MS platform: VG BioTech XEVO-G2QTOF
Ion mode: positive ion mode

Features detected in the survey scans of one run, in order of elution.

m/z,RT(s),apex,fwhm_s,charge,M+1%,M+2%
137.023,144,8.8e2,3,-,-,-
155.034,144,1.5e3,4,-,-,-
324.229,145,6.5e2,3,1,25,-
221.126,145,1.4e3,3,1,24,-
502.280,145,8.4e2,1,-,-,-
267.134,145,6.6e2,3,1,15,-
115.039,145,2.2e3,3,-,-,-
235.116,146,2.0e3,3,-,-,-
250.192,146,1.1e3,5,-,-,-
251.424,146,8.7e2,2,-,-,-
254.147,146,7.8e2,2,-,-,-
164.042,146,8.3e2,3,-,-,-
141.959,146,5.6e2,1,-,-,-
87.044,146,5.8e2,2,-,-,-
213.076,146,7.9e2,3,-,-,-
323.216,146,6.9e2,4,-,-,-
502.275,146,6.7e2,0,-,-,-
265.119,147,1.4e3,3,-,-,-
115.086,147,6.8e2,4,-,-,-
203.139,147,1.4e3,3,-,-,-
177.055,147,1.5e3,4,-,-,-
195.065,148,7.6e2,3,-,-,-
481.205,148,7.7e2,2,-,-,-
130.967,149,9.0e2,1,-,-,-
362.173,149,5.8e2,3,-,-,-
125.566,149,5.9e2,4,-,-,-
584.274,149,5.6e2,1,-,-,-
178.051,149,8.7e2,3,-,-,-
292.142,150,1.8e3,4,2,47,-
99.044,150,6.1e2,3,-,-,-
325.175,150,8.8e2,4,-,-,-
277.599,150,8.3e2,3,-,-,-
583.279,150,1.9e3,3,1,31,-
127.039,150,6.0e2,3,-,-,-
219.050,151,7.9e2,5,-,-,-
236.147,151,7.2e2,3,-,-,-
398.199,151,5.6e2,2,-,-,-
130.967,151,7.6e2,4,-,-,-
224.092,153,7.2e2,2,-,-,-
206.045,153,9.3e2,4,-,-,-
268.780,153,7.3e2,3,-,-,-
180.102,153,1.1e3,3,-,-,-
476.128,153,5.9e2,1,-,-,-
122.096,154,2.2e3,3,-,-,-
248.092,154,7.0e2,3,-,-,-
344.199,154,6.7e2,2,-,-,-
180.104,154,9.5e2,1,-,-,-
402.665,154,6.8e2,1,2,64,-
454.647,155,7.1e2,2,2,56,-
288.171,155,7.2e2,2,1,28,-
367.674,155,6.9e2,7,-,-,-
322.213,156,1.3e3,5,-,-,-
158.961,156,1.6e3,12,-,-,-
418.163,157,1.0e3,3,-,-,-
603.219,158,6.6e2,3,-,-,-
115.076,158,5.8e2,3,-,-,-
487.257,158,9.1e2,3,-,-,-
453.640,158,6.4e2,3,2,40,-
334.179,158,7.8e2,3,-,-,-
244.131,158,8.3e2,3,-,-,-
179.034,159,1.2e3,2,-,-,-
353.084,159,6.1e2,1,-,-,-
229.155,159,1.4e3,6,-,-,-
250.131,159,9.4e2,5,-,-,-
151.075,159,8.8e2,2,-,-,-
322.212,159,7.2e2,2,-,-,-
359.182,160,6.9e2,1,-,-,-
454.642,160,5.6e2,4,-,-,-
298.097,160,2.1e3,3,1,12,-
307.167,160,9.6e2,1,-,-,-
369.181,160,8.4e2,6,-,-,-
762.108,160,6.5e2,1,-,-,-
374.221,160,5.8e2,1,-,-,-
193.133,160,1.8e3,3,-,-,-
500.252,160,6.1e2,1,-,-,-
181.049,161,2.1e3,5,-,-,-
350.207,161,1.8e3,3,1,32,-
762.113,161,7.3e2,3,-,-,-
502.247,161,6.8e2,1,-,-,-
500.238,161,9.6e2,1,-,-,-
358.204,161,1.1e3,3,-,-,-
393.058,161,2.0e3,4,-,-,-
248.128,161,7.0e2,2,-,-,-
351.205,161,5.8e2,1,-,-,-
368.681,161,1.7e3,8,-,-,-
307.166,162,1.5e3,3,-,-,-
1116.194,162,7.4e2,2,-,-,-
325.092,162,1.3e3,3,-,-,-
165.054,162,6.6e2,2,-,-,-
353.086,162,1.5e3,4,-,-,-
346.136,162,9.5e2,1,-,-,-
449.196,162,1.1e3,1,-,-,-
179.033,162,9.5e2,3,-,-,-
248.130,162,5.6e2,1,-,-,-
328.121,162,1.1e3,3,-,-,-
289.174,162,1.0e3,4,-,-,-
500.239,162,1.8e3,3,-,-,-
282.153,162,9.6e2,2,-,-,-
207.101,162,6.4e2,2,-,-,-
145.028,163,9.0e2,4,-,-,-
346.130,163,2.1e3,4,-,-,-
280.138,163,8.3e2,1,-,-,-
501.244,163,6.0e2,3,-,-,-
280.140,163,1.1e3,2,-,-,-
449.198,163,1.2e3,2,-,-,-
354.092,163,7.1e2,2,-,-,-
239.098,164,5.8e2,1,-,-,-
289.113,164,1.2e3,4,-,-,-
353.091,164,5.8e2,1,-,-,-
359.675,164,7.3e2,4,-,-,-
503.273,164,6.1e2,1,-,-,-
393.053,165,5.8e2,1,-,-,-
132.044,165,2.0e3,3,-,-,-
182.569,165,7.0e2,2,-,-,-
503.253,165,1.1e3,1,-,-,-
288.117,165,5.9e2,2,-,-,-
660.280,165,6.6e2,1,-,-,-
145.049,165,7.7e2,1,-,-,-
374.680,165,8.3e2,2,-,-,-
526.171,166,9.0e2,1,1,35,-
454.648,166,6.6e2,1,2,37,-
503.270,166,7.3e2,1,-,-,-
275.091,166,6.2e2,1,-,-,-
376.190,166,8.2e2,1,-,-,-
249.125,166,7.3e2,1,-,-,-
503.254,166,7.9e2,2,1,27,-
559.192,166,5.6e2,3,1,58,-
516.199,167,9.3e2,2,-,-,-
375.690,167,1.3e3,3,1,19,-
251.143,167,6.0e2,1,-,-,-
579.220,167,1.1e3,2,-,-,-
132.081,167,9.6e2,2,-,-,-
251.138,167,7.8e2,2,-,-,-
520.283,168,7.5e2,1,-,-,-
520.276,168,1.7e3,3,1,32,-
665.220,168,2.1e3,2,1,28,8
612.232,169,6.5e2,1,1,34,-
520.270,169,1.8e3,1,-,-,-
137.086,169,1.5e3,4,-,-,-
105.069,169,9.2e2,3,-,-,-
213.076,169,2.1e3,4,-,-,-
488.235,170,6.2e2,1,-,-,-
488.242,170,6.1e2,1,1,21,-
665.223,170,1.1e3,0,-,-,-
137.060,170,1.2e3,2,1,11,-
612.225,170,6.2e2,1,-,-,-
387.146,171,7.5e2,5,-,-,-
251.139,171,6.3e2,1,-,-,-
490.175,171,7.0e2,3,-,-,-
158.081,171,9.4e2,3,-,-,-
387.141,172,6.3e2,1,-,-,-
388.148,172,6.0e2,1,-,-,-
472.245,172,1.0e3,4,1,25,-
490.185,172,6.2e2,1,-,-,-
502.250,172,7.1e2,1,-,-,-
165.054,173,9.4e2,2,-,-,-
454.647,173,7.3e2,5,-,-,-
251.141,173,6.3e2,2,-,-,-
543.715,174,1.1e3,8,2,60,-
536.264,174,6.2e2,3,1,39,-
178.058,174,9.9e2,3,-,-,-
773.227,174,7.4e2,1,-,-,-
532.196,174,1.6e3,3,-,-,-
250.131,174,1.2e3,3,-,-,-
518.251,175,1.0e3,3,-,-,-
840.314,175,6.5e2,0,-,-,-
251.139,175,8.4e2,7,-,-,-
388.152,175,7.6e2,5,-,-,-
207.102,175,1.1e3,7,-,-,-
183.065,175,9.8e2,3,-,-,-
468.213,176,1.9e3,3,1,31,-
387.142,176,5.8e2,2,-,-,-
774.217,176,1.7e3,1,1,28,-
389.157,177,5.8e2,1,-,-,-
603.217,177,9.3e2,1,-,-,-
158.961,178,1.5e3,11,-,-,-
490.177,178,1.2e3,3,-,-,-
603.221,178,1.2e3,3,-,-,-
490.170,178,6.7e2,1,-,-,-
235.145,178,1.3e3,4,-,-,-
389.158,179,7.9e2,4,-,-,-
153.055,179,8.9e2,2,-,-,-
139.039,179,1.3e3,3,1,9,-
841.314,179,6.5e2,3,-,-,-
130.966,180,7.2e2,7,-,-,-
583.278,180,9.4e2,2,-,-,-
841.328,180,5.7e2,4,-,-,-
470.221,180,6.4e2,1,-,-,-
840.320,181,1.5e3,4,-,-,-
251.139,182,8.4e2,5,-,-,-
854.321,182,6.4e2,2,-,-,-
207.065,182,1.1e3,2,-,-,-
148.048,182,8.3e2,2,-,-,-
603.214,182,6.5e2,1,-,-,-
165.054,182,1.0e3,3,-,-,-
193.049,182,7.4e2,2,-,-,-
758.213,182,6.1e2,1,-,-,-
473.247,183,1.0e3,3,-,-,-
854.336,183,1.0e3,5,-,-,-
309.091,183,8.8e2,2,-,-,-
265.156,183,6.6e2,1,-,-,-
503.259,183,1.2e3,4,-,-,-
757.231,183,1.2e3,0,-,-,-
152.107,184,6.9e2,4,-,-,-
190.050,184,7.7e2,3,-,-,-
603.222,184,7.7e2,1,-,-,-
181.050,184,2.1e3,3,-,-,-
357.108,184,1.9e3,3,-,-,-
736.160,184,7.0e2,2,-,-,-
762.113,184,6.6e2,2,-,-,-
337.091,185,1.2e3,3,1,16,-
354.084,185,5.5e2,1,-,-,-
400.161,185,2.0e3,3,-,-,-
551.125,185,7.6e2,2,-,-,-
601.080,185,5.6e2,0,-,-,-
145.028,185,1.1e3,3,-,-,-
1116.207,185,1.0e3,3,1,70,22
601.088,185,6.3e2,1,-,-,-
762.116,185,6.3e2,1,-,-,-
762.105,185,7.4e2,1,1,71,-
251.143,185,6.6e2,1,-,-,-
337.095,186,7.6e2,1,-,-,-
558.112,186,7.4e2,1,-,-,-
167.068,186,5.7e2,1,-,-,-
854.330,186,1.0e3,4,-,-,-
179.034,186,8.7e2,3,-,-,-
354.093,186,1.3e3,6,-,-,-
183.064,186,8.5e2,4,-,-,-
295.129,186,1.8e3,3,1,13,-
855.330,186,5.6e2,3,1,31,-
209.117,187,7.5e2,1,-,-,-
469.223,187,8.5e2,1,-,-,-
167.070,187,6.9e2,4,1,11,-
251.138,187,6.5e2,4,-,-,-
219.150,187,8.9e2,4,1,13,-
165.054,188,2.1e3,3,1,9,-
472.238,188,6.8e2,3,-,-,-
217.154,189,1.7e3,1,-,-,-
611.162,189,8.4e2,3,-,-,-
449.108,189,7.5e2,3,-,-,-
431.205,189,5.6e2,1,-,-,-
322.122,190,2.0e3,4,-,-,-
316.163,190,9.0e2,2,-,-,-
759.236,190,7.2e2,2,-,-,-
475.258,190,1.2e3,1,-,-,-
536.261,190,8.0e2,3,-,-,-
854.341,190,6.1e2,1,-,-,-
472.249,191,5.6e2,1,-,-,-
316.168,191,8.9e2,2,-,-,-
503.262,191,7.2e2,1,-,-,-
363.169,191,6.2e2,1,-,-,-
149.096,192,9.1e2,2,-,-,-
251.139,192,6.2e2,8,-,-,-
191.106,192,1.9e3,4,1,17,-
363.164,192,6.6e2,2,-,-,-
581.257,192,9.9e2,3,-,-,-
131.085,192,1.4e3,3,-,-,-
370.121,192,7.1e2,1,-,-,-
434.239,192,5.7e2,2,-,-,-
502.255,192,1.7e3,11,-,-,-
438.138,192,8.2e2,1,-,-,-
500.237,193,9.7e2,3,-,-,-
427.136,193,1.2e3,3,-,-,-
173.080,193,5.8e2,3,-,-,-
145.028,193,8.5e2,2,1,17,-
155.070,193,8.6e2,3,-,-,-
473.244,193,6.0e2,2,-,-,-
195.065,193,1.7e3,3,-,-,-
407.072,193,1.0e3,2,-,-,-
368.110,194,7.6e2,3,-,-,-
603.219,194,9.7e2,3,1,30,15
500.246,194,7.8e2,1,-,-,-
534.280,194,1.3e3,1,-,-,-
502.265,194,9.7e2,1,1,30,-
500.238,194,7.0e2,3,-,-,-
534.286,194,1.6e3,1,-,-,-
213.078,194,8.8e2,2,-,-,-
127.077,195,6.2e2,1,-,-,-
471.232,195,9.2e2,4,-,-,-
213.075,195,9.1e2,2,-,-,-
535.289,195,7.1e2,1,-,-,-
200.129,195,5.6e2,2,-,-,-
456.074,195,1.4e3,1,-,-,-
409.184,195,1.0e3,3,-,-,-
535.207,195,7.6e2,2,-,-,-
631.195,196,8.6e2,2,1,55,-
145.050,196,8.5e2,3,-,-,-
205.088,196,5.9e2,2,-,-,-
422.136,196,6.9e2,1,-,-,-
127.038,196,6.8e2,3,-,-,-
180.102,196,1.5e3,3,-,-,-
265.094,196,8.1e2,2,-,-,-
241.073,196,7.4e2,2,-,-,-
163.060,196,7.1e2,4,-,-,-
456.072,196,1.9e3,4,-,-,-
427.140,196,1.3e3,2,-,-,-
133.051,196,8.4e2,3,-,-,-
631.207,196,6.2e2,2,2,72,-
167.107,196,6.2e2,1,-,-,-
425.144,196,7.3e2,2,-,-,-
97.028,196,9.0e2,3,-,-,-
195.063,196,8.0e2,1,-,-,-
259.083,197,1.6e3,3,-,-,-
145.047,197,6.9e2,1,-,-,-
457.077,197,1.0e3,2,-,-,-
121.065,197,6.6e2,3,-,-,-
134.060,197,6.6e2,2,-,-,-
131.085,197,6.8e2,2,-,-,-
210.119,197,5.8e2,2,-,-,-
474.253,197,1.2e3,1,-,-,-
457.084,197,7.1e2,2,-,-,-
474.247,198,1.1e3,2,-,-,-
474.261,198,7.4e2,1,-,-,-
456.067,198,7.6e2,1,-,-,-
167.107,198,9.5e2,3,-,-,-
395.077,198,6.0e2,2,-,-,-
503.252,198,5.9e2,1,-,-,-
310.214,199,5.7e2,1,-,-,-
427.137,200,1.0e3,4,-,-,-
498.229,200,8.6e2,1,-,-,-
442.096,201,6.6e2,1,-,-,-
167.104,201,5.6e2,2,-,-,-
407.140,201,8.5e2,2,-,-,-
506.277,202,9.5e2,1,-,-,-
536.262,202,1.6e3,3,-,-,-
197.117,202,7.9e2,2,-,-,-
624.282,202,5.8e2,1,-,-,-
181.049,202,9.2e2,3,-,-,-
471.237,202,1.4e3,1,-,-,-
503.259,203,1.9e3,2,-,-,-
355.102,203,1.7e3,3,-,-,-
503.262,203,2.0e3,3,-,-,-
624.288,203,7.6e2,1,-,-,-
506.276,203,5.5e2,1,-,-,-
318.183,203,9.0e2,3,-,-,-
353.090,203,1.3e3,2,-,-,-
193.050,203,9.3e2,2,-,-,-
193.070,203,7.5e2,0,-,-,-
393.053,203,7.3e2,2,-,-,-
209.154,203,7.9e2,3,-,-,-
449.042,204,6.5e2,2,1,32,-
624.296,204,6.2e2,1,-,-,-
536.252,204,6.6e2,1,-,-,-
308.196,204,9.0e2,2,-,-,-
536.266,204,6.5e2,0,-,-,-
353.086,204,1.2e3,3,-,-,-
329.106,204,6.2e2,1,-,-,-
227.127,204,5.9e2,1,-,-,-
469.218,205,1.0e3,3,-,-,-
603.218,205,9.9e2,1,-,-,-
353.091,205,7.5e2,1,1,27,-
207.063,205,5.8e2,2,-,-,-
149.023,205,1.4e3,3,-,-,-
472.240,205,1.0e3,1,-,-,-
501.240,206,6.7e2,3,-,-,-
468.213,206,1.8e3,3,1,45,-
501.250,206,5.9e2,1,-,-,-
534.243,207,7.6e2,2,-,-,-
193.122,207,5.6e2,1,-,-,-
208.141,208,6.5e2,2,-,-,-
329.105,208,1.5e3,3,1,18,-
211.133,208,2.2e3,3,1,17,-
400.219,208,1.0e3,1,-,-,-
436.102,208,7.4e2,1,1,47,-
428.250,208,6.1e2,2,-,-,-
436.096,209,5.9e2,1,-,-,-
421.145,209,1.3e3,2,-,-,-
468.222,209,6.9e2,1,-,-,-
193.124,209,5.9e2,2,-,-,-
113.060,209,6.7e2,3,-,-,-
400.221,209,7.9e2,2,-,-,-
436.107,209,7.8e2,0,-,-,-
534.242,209,9.5e2,1,-,-,-
233.084,210,1.0e3,4,-,-,-
209.118,210,6.4e2,2,-,-,-
177.055,210,1.6e3,6,-,-,-
141.055,210,1.2e3,2,-,-,-
339.108,210,1.8e3,3,1,18,-
501.231,211,5.8e2,1,-,-,-
534.247,211,7.1e2,1,-,-,-
470.233,212,1.0e3,1,-,-,-
158.961,212,1.5e3,17,-,-,-
470.228,212,8.3e2,1,-,-,-
216.123,213,5.6e2,3,-,-,-
164.043,213,9.2e2,3,-,-,-
181.049,214,7.5e2,3,1,22,-
499.240,214,5.7e2,2,-,-,-
85.029,214,5.8e2,2,-,-,-
97.029,214,1.1e3,3,-,-,-
259.082,214,1.0e3,3,-,-,-
127.039,214,9.2e2,2,-,-,-
145.049,214,7.0e2,3,-,-,-
487.103,214,6.6e2,1,-,-,-
457.158,215,5.9e2,2,1,21,-
500.069,215,5.8e2,2,-,-,-
191.109,215,5.7e2,1,-,-,-
501.072,215,8.7e2,2,1,33,-
589.198,215,7.2e2,1,-,-,-
466.123,215,6.0e2,1,2,33,-
115.039,215,1.0e3,3,-,-,-
